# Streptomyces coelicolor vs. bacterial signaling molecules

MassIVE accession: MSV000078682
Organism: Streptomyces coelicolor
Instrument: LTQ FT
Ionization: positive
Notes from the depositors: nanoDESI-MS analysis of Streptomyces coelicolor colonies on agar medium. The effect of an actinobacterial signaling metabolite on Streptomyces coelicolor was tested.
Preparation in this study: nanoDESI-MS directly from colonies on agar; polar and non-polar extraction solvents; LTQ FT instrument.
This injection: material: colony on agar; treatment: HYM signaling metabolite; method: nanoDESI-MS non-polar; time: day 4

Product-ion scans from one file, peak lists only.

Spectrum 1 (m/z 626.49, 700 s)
strong (>30%): 499.43 486.44 406.30 405.29
medium (5-30%): 609.61 543.33 541.23 500.59 485.14 409.49 408.32 407.26
weak (<5%): 598.36 596.45 498.36

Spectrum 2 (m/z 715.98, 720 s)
strong (>30%): 597.34 515.39 401.19 397.23 319.18
medium (5-30%): 699.34 698.23 697.35 696.38 598.46 596.48 519.35 516.44 514.46 402.24 398.28 396.62 386.34 385.32 320.19 304.40 303.36
weak (<5%): 595.37 503.47 395.39

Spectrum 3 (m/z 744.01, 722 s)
strong (>30%): 625.37 543.49 425.19 401.30 319.21
medium (5-30%): 726.42 725.48 624.46 519.40
weak (<5%): 724.47 626.43 542.45 424.31 343.42

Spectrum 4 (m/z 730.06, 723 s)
strong (>30%): 611.36 610.47 529.37 411.20 401.20 319.17
medium (5-30%): 712.38 711.43 710.36 609.47 530.45 528.37 527.43 519.42 410.28 409.38 386.29 385.32 320.30 304.29 303.22
weak (<5%): 713.44 612.41 412.34 402.24 383.27 329.43 267.18

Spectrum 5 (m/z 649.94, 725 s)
strong (>30%): 632.30 631.33 603.31 589.26 507.14
medium (5-30%): 633.31 630.32 604.42 590.35 587.31 574.35 567.30 550.35 549.33 536.25 522.28 508.18 504.34 489.18 477.23 461.30 460.28 449.27 447.23 407.25 325.03 319.29 307.14

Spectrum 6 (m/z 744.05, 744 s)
strong (>30%): 625.29 543.46 425.15 401.26 319.18
medium (5-30%): 725.43 625.80
weak (<5%): 726.41 624.28 283.10

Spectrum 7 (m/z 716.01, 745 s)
strong (>30%): 597.25 515.33 401.21 397.24 319.19
medium (5-30%): 698.48 697.35 696.41 598.36 596.30 519.36 516.40 514.39 402.18 398.31 396.30 395.35 386.30 385.30 320.30 304.25 303.26
weak (<5%): 699.47 671.35 670.17 283.19

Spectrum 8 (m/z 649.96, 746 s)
strong (>30%): 632.23 631.25 603.28 589.28 507.18
medium (5-30%): 633.25 604.34 590.35 587.31 574.37 567.33 550.37 549.36 536.28 522.19 508.26 504.25 489.21 477.23 464.23 461.34 460.36 449.25 447.20 407.27 325.05 319.29 307.08

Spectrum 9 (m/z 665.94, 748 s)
strong (>30%): 648.32 647.23 619.21 605.23 523.17
medium (5-30%): 649.28 646.28 621.39 620.30 607.31 606.37 590.33 568.39 567.31 552.25 550.40 549.37 538.28 524.20 520.15 505.20 493.30 480.27 477.28 476.30 465.19 423.17 338.19

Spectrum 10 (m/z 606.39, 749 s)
strong (>30%): 588.25
medium (5-30%): 589.18 522.23 465.22 423.28
weak (<5%): 587.36

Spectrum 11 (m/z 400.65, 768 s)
strong (>30%): 382.17
medium (5-30%): 392.83 384.33 383.12 356.45 270.96
weak (<5%): 390.85 251.14

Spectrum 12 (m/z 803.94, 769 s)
strong (>30%): 786.63 785.40 560.41 546.42
medium (5-30%): 787.26 772.14 770.64 759.50 661.51 559.40
weak (<5%): 758.55 665.45 657.55

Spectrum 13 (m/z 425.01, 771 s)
strong (>30%): 409.29 407.23 406.24 392.23
medium (5-30%): 411.36 410.34 408.28 396.15 394.34 393.34 380.27 365.24 364.58 310.18 256.13 237.15 201.09 191.10
weak (<5%): 397.38 389.04 366.04 357.37 240.14 215.02 177.13 175.13

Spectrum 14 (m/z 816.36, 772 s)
strong (>30%): 798.44 797.37 573.55 559.50
medium (5-30%): 799.43 785.50 784.59 783.62 580.41 572.44 560.55 558.53 546.40 545.31 537.44
weak (<5%): 800.50 772.68 587.41 551.58 550.32 538.50

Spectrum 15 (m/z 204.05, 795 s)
strong (>30%): 186.01 184.98 143.01
medium (5-30%): 187.00 175.96 170.95 157.96 119.95 112.94

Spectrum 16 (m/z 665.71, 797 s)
strong (>30%): 648.34 647.26 619.36 605.35 523.22
medium (5-30%): 649.32 646.27 621.35 620.32 606.28 591.35 590.26 567.38 552.31 551.23 550.28 549.46 538.23 524.27 521.23 520.22 505.20 493.24 480.11 477.32 476.24 465.15 451.23

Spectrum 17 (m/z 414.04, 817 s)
strong (>30%): 398.32 396.28 395.27 381.25 301.15
medium (5-30%): 399.41 397.20 385.42 380.26 282.13 252.12 246.03 223.00 206.92 163.04
weak (<5%): 382.10 379.59 368.29 367.00 233.09 223.86 190.05

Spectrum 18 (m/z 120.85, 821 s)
strong (>30%): 102.99 92.94
medium (5-30%): 101.85 93.91 91.07 73.94
weak (<5%): 104.00 91.95 78.91

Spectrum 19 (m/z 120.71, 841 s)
strong (>30%): 102.93 92.87
medium (5-30%): 101.90 93.99 91.91 90.95 73.89

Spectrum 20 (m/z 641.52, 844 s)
strong (>30%): 622.98
medium (5-30%): 626.52 624.04 453.06 423.34 422.39 411.36
weak (<5%): 625.50 609.49 608.44 499.35 454.10 410.39 404.34

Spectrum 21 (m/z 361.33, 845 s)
strong (>30%): 343.21 342.19 303.23 244.98 214.06
medium (5-30%): 345.18 344.29 332.24 318.21 317.23 316.26 304.28 293.23 243.19 229.06 217.09 207.03
weak (<5%): 333.23 330.23 325.04 300.23 290.14 289.23 271.13 252.33 231.05 221.23 163.04

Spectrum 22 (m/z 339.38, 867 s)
strong (>30%): 321.24 303.19
medium (5-30%): 322.22 304.32 268.23 254.24 240.25 198.14
weak (<5%): 320.21 282.29 226.17 212.19 184.08 170.13 163.13 149.11

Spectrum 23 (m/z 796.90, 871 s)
strong (>30%): 779.44 778.40 678.31 596.48 537.37 523.50
medium (5-30%): 780.49 765.38 761.50 696.41 680.32 679.37 650.40 597.42 554.22 551.51 550.60 536.42 524.48 522.43 509.50
weak (<5%): 695.62 579.42 535.64 454.13

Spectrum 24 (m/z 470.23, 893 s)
strong (>30%): 452.31 442.42 441.40 315.25
medium (5-30%): 453.41 451.24 443.52 427.49 328.30 316.25 289.21 288.27 287.24 232.18
weak (<5%): 428.51 341.30 329.33 327.14 317.35 272.25 262.24 201.18

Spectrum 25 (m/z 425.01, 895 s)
strong (>30%): 410.28 409.20 407.23 406.28 392.18
medium (5-30%): 408.28 396.41 394.16 393.28 365.19 357.33 256.15 200.96 177.10
weak (<5%): 397.41 381.29 380.30 379.37 310.22 215.12 191.09

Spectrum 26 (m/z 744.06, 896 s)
strong (>30%): 625.32 543.37 425.24 401.18 319.16
medium (5-30%): 726.44 725.44 626.44 544.48 519.26 436.36 426.37 402.19 320.29
weak (<5%): 624.45 343.38 284.21 283.23

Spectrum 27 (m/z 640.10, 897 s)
strong (>30%): 624.40 622.48 621.41 607.44 423.26 422.27 410.29
medium (5-30%): 626.51 625.45 623.43 613.53 609.54 608.41 596.46 542.42 539.36 500.43 499.42 485.34 420.37 418.37 411.30 408.42 407.23 404.29 402.31 395.33 392.37

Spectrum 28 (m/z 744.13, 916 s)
strong (>30%): 625.42 543.38 425.18 401.17 319.21
medium (5-30%): 725.37 626.46 544.37 426.33 402.34 320.22 283.05
weak (<5%): 726.21 624.66 519.39 484.26

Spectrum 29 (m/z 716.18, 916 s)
strong (>30%): 597.32 515.37 401.18 397.25 319.19
medium (5-30%): 699.38 697.39 598.44 596.37 516.34 402.23 398.31 396.34 395.26 385.25 320.25 303.32
weak (<5%): 698.32 696.42 519.36 514.37 386.41 304.37 283.14

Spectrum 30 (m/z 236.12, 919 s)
strong (>30%): 207.03 165.95 161.98 109.88
medium (5-30%): 219.11 218.11 217.06 209.11 208.01 191.13 190.04 166.95 163.05 137.97 69.89
weak (<5%): 192.04 148.83

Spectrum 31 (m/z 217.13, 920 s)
strong (>30%): 190.02 189.08 149.02 137.03
medium (5-30%): 200.03 199.04 150.05 147.96 122.98
weak (<5%): 174.13 172.13 137.86 68.95

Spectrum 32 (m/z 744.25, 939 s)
strong (>30%): 625.33 543.37 425.24 401.15 319.18
weak (<5%): 725.53 519.43 484.29 283.14

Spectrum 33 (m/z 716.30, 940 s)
strong (>30%): 597.33 515.36 401.20 397.24 319.18
medium (5-30%): 698.34 697.35 598.30 596.41 516.48 514.39 402.19 398.24 396.32 395.36 385.35 320.22 303.30
weak (<5%): 696.34 519.36 386.28 315.42 304.33

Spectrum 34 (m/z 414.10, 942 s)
strong (>30%): 398.17 397.31 396.19 395.19 381.34 301.16
medium (5-30%): 404.82 399.14 382.24 302.23 286.13 252.23 244.19 234.00 163.09 132.09
weak (<5%): 323.18 207.04 174.95

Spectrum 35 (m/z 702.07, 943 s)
strong (>30%): 583.28 501.38 401.19 383.17 319.18
medium (5-30%): 684.43 683.40 682.41 584.35 582.29 502.45 500.46 402.26 386.27 385.21 384.27 382.31 381.38 320.32 304.18 303.25 283.16 201.16
weak (<5%): 685.41 657.35 484.28 301.26 284.23

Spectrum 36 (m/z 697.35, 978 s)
strong (>30%): 551.44 549.41
medium (5-30%): 680.42 679.33 678.34 552.46 550.44

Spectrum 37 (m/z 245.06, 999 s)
strong (>30%): 228.01 227.01 226.16 217.18 202.12 190.08
medium (5-30%): 218.05 201.10 200.06 184.97 184.14 181.12 175.04 163.09 156.02 147.08 120.02 111.92
weak (<5%): 228.97 214.19 129.05

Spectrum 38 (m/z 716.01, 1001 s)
strong (>30%): 597.28 515.47 401.20 397.25 319.18
medium (5-30%): 699.31 698.36 697.40 696.51 598.39 596.47 519.40 516.44 402.32 398.30 396.29 386.29 320.32 303.33
weak (<5%): 671.34 599.33 595.51 514.45 411.36 395.34 385.31 283.22

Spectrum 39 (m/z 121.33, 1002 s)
strong (>30%): 93.85 92.88
medium (5-30%): 103.90 102.95 94.99
weak (<5%): 80.95 79.87 78.95

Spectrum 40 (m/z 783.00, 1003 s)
strong (>30%): 765.36 764.38 682.42 665.30 664.24 582.29
medium (5-30%): 766.43 763.43 751.62 750.56 749.49 747.47 746.35 683.48 681.46 666.36 663.33 583.34 581.48 554.27 537.36 483.30 482.22 454.25
weak (<5%): 748.47 636.34 565.34 420.26

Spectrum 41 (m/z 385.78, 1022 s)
strong (>30%): 368.20 367.19 287.04 249.09
medium (5-30%): 295.23 272.18 267.32 252.13 114.95
weak (<5%): 323.27

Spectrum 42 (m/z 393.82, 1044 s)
strong (>30%): 393.51 378.43 377.78 377.18 375.69 360.62 295.81 295.23 253.95 252.93 239.91
medium (5-30%): 361.65 348.63 334.69 320.78 306.59 296.63 292.99 281.85 280.82 278.66 252.19 239.13 238.46 231.06 176.07 175.27 161.59

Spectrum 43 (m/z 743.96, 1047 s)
strong (>30%): 625.31 543.37 425.24 401.20 319.23
medium (5-30%): 725.33 624.35
weak (<5%): 726.39 544.39 542.78 519.41 424.23 402.31 383.25 343.28 320.25

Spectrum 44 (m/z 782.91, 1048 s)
strong (>30%): 765.35 764.36 682.28 665.43 664.28 582.29
medium (5-30%): 766.48 763.37 747.51 746.44 683.38 681.34 666.48 663.32 636.40 583.37 581.32 565.32 554.31 537.33 483.24 482.28 454.20
weak (<5%): 749.43 748.51 734.44 662.41 455.25

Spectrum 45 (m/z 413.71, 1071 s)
strong (>30%): 397.25 380.33
medium (5-30%): 398.36 396.23 395.28 394.35 384.33 381.32
weak (<5%): 379.33 378.43 301.27 256.06 240.17

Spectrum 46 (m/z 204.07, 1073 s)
strong (>30%): 185.91 184.99 142.88 112.91
medium (5-30%): 188.10 187.05 176.01 175.10 172.08 171.02 162.14 161.03 159.15 158.05 143.96 69.81
weak (<5%): 144.78 116.04 107.86 62.90

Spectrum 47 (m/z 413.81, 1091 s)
strong (>30%): 398.17 396.26 395.22 381.30
medium (5-30%): 397.36 382.40 379.25 370.19 369.23 301.18
weak (<5%): 403.89 367.77 252.31

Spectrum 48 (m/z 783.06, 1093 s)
strong (>30%): 765.40 764.41 682.38 665.22 664.23 582.36
medium (5-30%): 766.45 763.43 747.34 683.43 681.40 666.38 663.40 636.30 583.30 581.42 565.35 554.30 537.21 483.28 482.32 454.21
weak (<5%): 750.47 749.52 746.42 736.44 499.76 465.34

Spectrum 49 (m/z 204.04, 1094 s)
strong (>30%): 186.11 184.92 175.15 142.92 112.92
medium (5-30%): 189.09 187.96 187.07 177.14 176.11 171.05 162.08 161.04 160.03 158.15 144.04 141.00
weak (<5%): 173.04 172.04 159.05 156.86 136.04

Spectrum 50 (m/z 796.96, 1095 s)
strong (>30%): 779.37 778.44 696.37 679.35 678.28 596.35
medium (5-30%): 780.40 777.42 761.34 697.45 695.35 680.38 677.39 650.31 597.40 579.29 554.32 537.28 497.31 496.26 454.27
weak (<5%): 762.36 750.48 748.43 595.31 479.33

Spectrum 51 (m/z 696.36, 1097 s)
strong (>30%): 678.31 596.35
medium (5-30%): 679.31 677.32 597.46
weak (<5%): 595.46
